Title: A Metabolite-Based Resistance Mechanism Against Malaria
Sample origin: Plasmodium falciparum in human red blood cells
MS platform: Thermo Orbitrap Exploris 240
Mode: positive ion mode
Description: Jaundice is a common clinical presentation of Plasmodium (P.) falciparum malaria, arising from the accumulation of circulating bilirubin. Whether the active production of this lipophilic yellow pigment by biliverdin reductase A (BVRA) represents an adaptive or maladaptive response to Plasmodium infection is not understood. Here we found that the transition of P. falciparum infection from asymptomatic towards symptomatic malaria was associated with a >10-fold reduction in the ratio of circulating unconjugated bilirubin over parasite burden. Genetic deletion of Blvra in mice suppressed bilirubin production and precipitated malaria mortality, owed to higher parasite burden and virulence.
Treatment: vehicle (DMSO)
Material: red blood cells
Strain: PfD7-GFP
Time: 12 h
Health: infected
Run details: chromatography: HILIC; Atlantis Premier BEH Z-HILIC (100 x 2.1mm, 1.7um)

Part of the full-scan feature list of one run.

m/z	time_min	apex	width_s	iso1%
509.247	9.01	2.1e5	10	22
186.981	9.01	1.6e5	25	-
152.022	9.01	1.5e5	13	-
569.248	9.01	1.1e5	7	14
133.073	9.03	3.5e5	11	5
114.066	9.03	3.3e5	30	-
192.014	9.03	2.3e5	12	-
329.092	9.03	1.7e5	9	12
547.266	9.03	1.4e5	8	20
244.028	9.03	1.1e5	13	-
460.161	9.03	9.1e4	7	-
249.155	9.03	7.8e4	13	-
307.110	9.04	4.0e5	10	9
323.084	9.04	8.8e4	10	-
264.143	9.04	8.4e4	8	-
432.171	9.04	7.6e4	7	-
277.104	9.04	7.0e4	42	-
454.153	9.04	5.9e4	9	-
356.196	9.06	9.9e4	9	-
300.201	9.06	8.1e4	59	-
172.133	9.06	7.8e4	60	-
151.096	9.06	6.3e4	61	-
134.019	9.08	1.1e5	11	-
400.159	9.08	8.0e4	12	-
132.102	9.09	4.5e5	24	-
616.175	9.09	2.1e5	61	45
94.062	9.09	1.3e5	10	-
247.108	9.11	3.8e5	12	9
118.086	9.11	3.7e5	16	-
162.112	9.11	9.9e4	27	-
368.219	9.12	9.0e4	13	-
144.982	9.17	5.9e4	23	-
126.022	9.18	1.1e5	8	-
164.029	9.20	3.9e5	11	6
180.003	9.20	2.3e5	11	-
217.129	9.20	8.5e4	10	-
169.986	9.20	8.4e4	8	-
300.004	9.20	6.8e4	12	-
232.016	9.20	6.3e4	12	-
114.066	9.21	3.4e5	7	-
305.069	9.21	1.3e5	8	11
102.055	9.21	1.0e5	10	-
129.066	9.23	2.7e5	10	6
74.060	9.23	1.9e5	14	-
124.079	9.23	1.6e5	10	-
139.123	9.25	2.4e5	70	-
102.127	9.25	1.8e5	12	-
217.118	9.26	3.2e5	11	11
228.195	9.28	5.9e4	57	-
494.811	9.29	2.0e5	3	-
470.811	9.29	1.0e5	10	-
263.087	9.29	6.1e4	6	-
115.123	9.31	3.2e5	29	-
162.907	9.31	7.5e4	17	-
157.133	9.31	6.9e4	58	-
511.837	9.31	6.5e4	7	-
184.985	9.32	4.4e5	26	-
90.055	9.34	3.3e5	6	-
184.180	9.35	1.7e5	51	-
182.165	9.35	1.5e5	33	13
143.154	9.35	8.8e4	65	-
284.206	9.35	7.9e4	55	-
114.066	9.37	3.1e5	6	-
102.127	9.37	1.7e5	13	-
113.107	9.38	3.4e5	29	-
75.100	9.41	4.2e5	4	-
280.187	9.43	2.5e5	15	-
385.128	9.43	1.0e5	10	19
90.055	9.45	3.4e5	50	-
240.180	9.46	9.0e4	33	-
375.321	9.46	7.2e4	29	-
97.076	9.46	6.5e4	60	-
130.159	9.48	2.6e5	38	-
72.081	9.48	2.2e5	30	-
114.091	9.48	1.1e5	62	-
132.102	9.49	4.1e5	9	-
118.086	9.52	3.4e5	6	-
247.108	9.54	6.9e4	4	-
146.165	9.55	2.2e5	6	-
327.129	9.55	1.2e5	11	-
256.175	9.55	8.4e4	59	-
203.223	9.55	8.3e4	5	-
166.053	9.57	5.2e5	5	-
521.168	9.57	4.8e5	5	-
299.043	9.57	4.3e5	5	-
102.127	9.57	2.1e5	8	-
537.142	9.57	2.0e5	4	-
543.149	9.57	1.3e5	4	-
317.007	9.57	8.9e4	5	-
351.057	9.57	8.7e4	3	-
125.986	9.57	7.3e4	12	-
367.030	9.57	5.9e4	4	-
88.075	9.58	2.2e5	10	-
494.811	9.58	1.8e5	5	-
555.105	9.58	1.3e5	4	-
360.004	9.58	9.5e4	4	-
172.067	9.60	3.5e5	13	-
759.266	9.60	3.2e5	5	-
552.097	9.60	1.6e5	4	-
333.043	9.60	9.2e4	4	-
522.262	9.60	8.5e4	4	-
191.102	9.60	7.9e4	4	-
121.087	9.60	6.6e4	5	-
139.988	9.60	6.4e4	38	-
132.102	9.61	5.4e5	74	-
618.235	9.61	4.5e5	10	46
756.259	9.61	2.1e5	5	-
537.115	9.61	2.1e5	6	-
748.275	9.61	1.8e5	4	-
518.160	9.61	9.7e4	4	-
745.271	9.63	5.1e5	5	58
864.320	9.63	4.0e5	8	68
81.921	9.63	2.8e5	6	-
856.333	9.64	1.9e5	13	86
541.114	9.64	1.9e5	14	-
539.117	9.66	4.4e5	12	-
239.083	9.66	2.8e5	12	-
769.217	9.66	2.1e5	10	-
99.091	9.67	5.3e5	8	-
242.098	9.67	3.3e5	10	-
239.135	9.67	3.2e5	10	-
286.159	9.67	3.2e5	16	-
99.090	9.67	2.8e5	9	-
239.130	9.67	2.7e5	11	-
847.341	9.67	2.3e5	6	-
139.119	9.67	9.6e4	12	-
265.102	9.69	4.6e5	8	-
477.222	9.69	4.2e5	10	-
410.165	9.69	2.5e5	9	-
131.118	9.69	1.8e5	76	-
119.300	9.69	1.6e5	11	-
60.027	9.69	1.4e5	10	-
481.195	9.70	3.5e5	9	-
295.025	9.70	3.0e5	16	-
726.292	9.70	2.2e5	10	-
732.328	9.70	1.3e5	6	-
503.200	9.72	4.6e5	10	-
312.195	9.72	4.2e5	11	-
119.302	9.72	3.6e5	9	-
760.360	9.72	3.1e5	10	-
152.036	9.72	2.8e5	7	-
759.339	9.72	2.6e5	7	-
83.060	9.72	2.4e5	84	-
521.241	9.72	2.3e5	12	-
79.590	9.72	1.6e5	9	-
81.977	9.72	1.4e5	9	-
846.842	9.74	2.1e5	11	-
237.090	9.74	2.0e5	12	-
615.226	9.74	1.9e5	11	-
522.261	9.74	1.3e5	6	-
258.109	9.75	3.5e5	9	-
532.111	9.75	2.1e5	11	-
79.021	9.75	1.4e5	141	-
740.282	9.77	3.3e5	14	-
536.121	9.77	2.4e5	15	-
745.270	9.78	4.7e5	6	61
239.084	9.78	1.8e5	8	-
537.115	9.78	1.8e5	5	-
761.364	9.78	6.7e4	4	-
618.234	9.80	5.2e5	5	-
114.066	9.80	3.8e5	18	5
139.123	9.80	2.2e5	10	-
247.128	9.80	2.0e5	5	-
194.117	9.80	1.7e5	7	-
748.275	9.80	1.4e5	4	-
279.686	9.80	1.1e5	14	-
166.086	9.80	1.0e5	132	-
521.167	9.81	3.3e5	4	-
759.265	9.81	2.9e5	4	-
76.039	9.81	1.8e5	35	-
537.142	9.81	1.2e5	5	-
555.104	9.81	8.9e4	4	-
264.086	9.81	6.9e4	4	-
296.023	9.81	6.2e4	3	-
283.069	9.83	5.0e5	6	7
186.981	9.83	2.3e5	205	-
299.043	9.83	2.3e5	6	-
88.075	9.83	2.2e5	124	-
406.131	9.83	8.7e4	6	-
113.107	9.84	3.8e5	17	-
130.159	9.84	2.4e5	5	-
64.016	9.84	2.3e5	7	-
217.104	9.84	7.1e4	54	-
70.065	9.84	6.4e4	46	-
118.086	9.86	4.2e5	10	-
146.165	9.87	4.6e5	7	-
194.117	9.87	2.8e5	8	-
154.134	9.87	1.2e5	6	-
76.039	9.89	2.3e5	19	-
171.149	9.89	2.2e5	96	-
129.102	9.89	1.5e5	51	-
368.219	9.89	6.4e4	7	-
102.127	9.91	1.7e5	12	-
494.811	9.92	5.1e5	4	-
115.123	9.92	2.9e5	18	-
470.811	9.92	1.8e5	5	-
303.883	9.92	1.3e5	5	-
511.837	9.92	1.1e5	5	-
492.815	9.92	9.7e4	6	-
512.821	9.92	7.0e4	6	-
